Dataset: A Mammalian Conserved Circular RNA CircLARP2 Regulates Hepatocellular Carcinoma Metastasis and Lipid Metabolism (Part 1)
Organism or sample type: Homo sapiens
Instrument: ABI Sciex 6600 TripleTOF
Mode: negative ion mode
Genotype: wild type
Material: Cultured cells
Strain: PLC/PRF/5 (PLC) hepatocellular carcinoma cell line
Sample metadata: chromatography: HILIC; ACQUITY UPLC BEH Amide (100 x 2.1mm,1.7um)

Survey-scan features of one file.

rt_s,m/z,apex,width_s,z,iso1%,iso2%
255,1084.954,2.4e3,5,1,31,-
255,888.009,2.3e3,7,-,-,-
255,855.866,2.3e3,11,-,-,-
255,597.067,2.1e3,4,-,-,-
255,243.041,1.9e3,5,-,-,-
255,577.957,1.8e3,9,-,-,-
255,955.846,1.8e3,8,-,-,-
255,791.882,1.8e3,6,-,-,-
255,792.005,1.7e3,5,-,-,-
255,891.001,1.6e3,5,-,-,-
255,1180.940,1.4e3,5,-,-,-
255,653.956,5.4e3,13,-,-,-
255,984.981,5.2e3,5,1,45,75
255,623.970,3.0e3,8,-,-,-
255,757.891,3.0e3,10,1,35,-
255,751.928,2.6e3,9,-,-,-
255,1082.959,2.4e3,5,-,-,-
255,659.911,2.1e3,5,-,-,-
255,693.898,2.0e3,5,-,-,-
255,459.007,2.0e3,5,-,-,-
255,857.857,1.8e3,7,-,-,-
255,695.907,1.6e3,5,-,-,-
255,1051.829,1.5e3,7,-,-,-
255,791.862,1.2e3,7,-,-,-
256,525.991,3.2e3,9,-,-,-
256,1111.837,3.1e3,7,1,37,-
256,428.015,2.4e3,8,-,-,-
256,1051.814,1.6e3,7,-,-,-
256,134.942,1.6e3,8,-,-,-
256,382.954,1.5e3,7,-,-,-
256,556.980,1.5e3,11,-,-,-
256,793.884,1.3e3,5,-,-,-
256,230.921,1.2e3,7,-,-,-
257,328.900,5.3e3,9,-,-,-
257,819.923,3.6e3,5,-,-,-
257,721.945,3.0e3,7,-,-,-
257,132.949,2.9e3,3,-,-,-
257,1111.856,2.8e3,6,1,40,48
257,655.958,2.1e3,6,-,-,-
257,720.819,2.0e3,3,-,-,-
257,1015.884,2.0e3,7,1,28,-
257,1014.877,1.8e3,5,-,-,-
257,1011.875,5.5e3,7,1,38,-
257,187.005,3.6e3,6,-,-,-
257,426.879,3.6e3,5,-,-,-
257,506.888,3.1e3,7,-,-,-
257,330.895,3.1e3,8,-,-,-
257,434.948,3.1e3,4,-,-,-
257,310.933,2.9e3,11,-,-,-
257,622.828,2.2e3,5,-,-,-
257,1082.719,1.8e3,4,-,-,-
257,916.768,1.6e3,4,-,-,-
257,604.854,1.6e3,3,-,-,-
257,338.929,1.5e3,7,-,-,-
257,410.909,1.4e3,3,-,-,-
257,1014.742,1.2e3,5,-,-,-
257,1110.873,1.0e3,6,-,-,-
258,156.505,5.4e3,7,-,-,-
258,351.843,2.3e3,6,-,-,-
258,886.768,1.6e3,5,-,-,-
259,356.942,9.3e3,7,-,-,-
259,748.849,9.3e3,5,1,19,15
259,1038.785,9.2e3,4,1,39,95
259,552.891,6.8e3,3,-,-,-
259,686.808,6.4e3,7,1,16,-
259,846.826,6.0e3,6,1,26,23
259,882.762,5.8e3,6,1,20,67
259,588.837,5.6e3,5,-,-,-
259,1136.762,5.4e3,5,1,52,103
259,944.806,4.4e3,6,-,-,-
259,1042.774,3.3e3,6,1,27,-
259,590.831,3.3e3,7,-,-,-
259,428.876,2.6e3,3,-,-,-
259,1140.763,2.5e3,5,-,-,-
259,849.903,2.3e3,9,-,-,-
259,818.784,2.2e3,6,-,-,-
259,258.966,1.9e3,5,-,-,-
259,722.786,1.7e3,6,-,-,-
259,1016.740,1.7e3,5,-,-,-
259,885.749,1.7e3,3,-,-,-
259,392.881,1.5e3,7,-,-,-
259,624.831,1.5e3,7,-,-,-
259,753.939,1.4e3,4,-,-,-
259,644.837,1.4e3,5,-,-,-
259,652.874,1.3e3,5,-,-,-
259,436.905,1.2e3,3,-,-,-
259,984.746,1.1e3,5,-,-,-
259,788.793,1.0e3,7,-,-,-
259,408.911,3.8e3,5,-,-,-
259,980.740,2.6e3,7,1,50,90
259,622.837,2.3e3,7,-,-,-
259,238.992,2.2e3,7,-,-,-
259,604.870,2.1e3,5,-,-,-
259,1078.727,1.9e3,6,-,-,-
259,263.053,1.8e3,5,-,-,-
259,1080.724,1.7e3,6,1,47,-
259,916.753,1.3e3,3,-,-,-
259,728.880,1.2e3,5,-,-,-
260,786.786,5.1e3,5,-,-,-
260,784.786,5.0e3,7,-,-,-
260,336.971,4.0e3,8,-,-,-
260,490.857,2.6e3,5,-,-,-
260,524.847,2.1e3,7,-,-,-
260,508.881,1.6e3,6,-,-,-
260,532.923,1.6e3,8,-,-,-
260,142.975,1.2e3,4,-,-,-
261,141.017,5.1e3,11,-,-,-
261,953.842,1.8e3,4,-,-,-
261,141.015,4.9e3,13,-,-,-
261,791.018,2.0e3,3,-,-,-
261,204.082,1.1e3,9,-,-,-
261,201.027,1.1e3,7,-,-,-
261,138.020,1.0e3,9,-,-,-
262,397.112,8.7e3,3,-,-,-
262,212.091,7.2e3,10,-,-,-
262,568.159,6.7e3,4,-,-,-
262,497.094,4.7e3,3,-,-,-
262,666.143,4.4e3,3,-,-,-
262,600.145,2.2e3,3,-,-,-
262,240.062,2.2e3,5,-,-,-
262,398.120,1.7e3,3,-,-,-
262,410.084,1.7e3,5,-,-,-
263,737.219,5.5e3,3,-,-,-
263,833.200,4.0e3,3,-,-,-
263,1073.319,4.0e3,3,-,-,-
263,397.115,3.8e3,7,-,-,-
263,217.002,3.5e3,6,-,-,-
263,835.186,2.1e3,3,-,-,-
263,622.129,2.1e3,3,-,-,-
263,336.124,1.7e3,3,-,-,-
263,907.266,1.6e3,3,-,-,-
263,621.267,8.4e3,4,-,-,-
263,203.081,7.4e3,9,-,-,-
263,808.293,7.2e3,3,-,-,-
263,204.019,5.1e3,7,-,-,-
263,790.317,3.9e3,3,-,-,-
263,470.188,3.9e3,5,-,-,-
263,298.208,2.9e3,4,-,-,-
263,542.125,2.8e3,3,-,-,-
263,672.226,1.7e3,3,-,-,-
263,810.291,1.7e3,3,-,-,-
263,71.014,1.6e3,14,-,-,-
263,524.155,1.5e3,4,-,-,-
263,1006.215,1.5e3,3,-,-,-
263,841.274,1.2e3,3,-,-,-
264,452.212,4.4e3,4,1,16,-
264,186.056,3.7e3,4,-,-,-
264,599.282,2.9e3,5,-,-,-
264,502.176,1.7e3,5,-,-,-
264,436.243,1.5e3,4,-,-,-
264,416.240,1.0e3,5,-,-,-
265,129.687,7.8e3,7,-,-,-
265,161.044,6.7e3,3,-,-,-
265,430.223,5.5e3,6,1,26,-
265,143.034,3.6e3,4,-,-,-
265,355.101,2.4e3,4,-,-,-
265,518.328,2.3e3,3,-,-,-
265,242.103,2.2e3,3,-,-,-
265,622.280,1.9e3,4,-,-,-
265,181.057,1.7e3,3,-,-,-
265,697.241,1.4e3,3,-,-,-
265,317.150,3.6e3,5,-,-,-
265,415.245,1.3e3,6,-,-,-
265,526.156,1.2e3,4,-,-,-
266,202.073,6.2e3,7,-,-,-
266,414.248,4.5e3,5,-,-,-
266,143.037,3.1e3,7,-,-,-
266,316.098,2.8e3,3,-,-,-
266,201.023,2.2e3,9,-,-,-
266,217.032,2.1e3,2,-,-,-
266,556.198,1.3e3,4,-,-,-
267,371.180,8.1e3,4,1,30,-
267,142.049,4.7e3,6,-,-,-
267,346.094,3.5e3,3,-,-,-
267,421.137,3.2e3,4,-,-,-
267,269.084,2.2e3,6,-,-,-
267,128.034,1.1e3,3,-,-,-
267,366.113,3.4e3,4,-,-,-
267,350.078,3.1e3,4,-,-,-
267,144.029,2.5e3,3,-,-,-
267,113.026,1.8e3,7,-,-,-
267,254.078,1.3e3,10,-,-,-
268,307.083,3.9e3,9,1,21,-
268,186.056,1.9e3,4,-,-,-
268,216.087,1.1e3,6,-,-,-
268,317.105,1.0e3,4,-,-,-
268,145.594,1.0e3,4,-,-,-
268,331.056,8.2e3,4,-,-,-
268,407.140,6.1e3,6,-,-,-
268,102.055,4.3e3,4,-,-,-
268,353.101,2.1e3,5,-,-,-
268,398.165,2.0e3,6,-,-,-
268,406.113,1.3e3,13,-,-,-
268,306.081,1.2e3,4,-,-,-
268,289.081,1.1e3,6,-,-,-
269,217.424,5.1e3,8,-,-,-
269,187.108,4.3e3,8,-,-,-
269,409.130,3.8e3,8,-,-,-
269,365.153,3.1e3,6,-,-,-
269,288.075,2.9e3,5,-,-,-
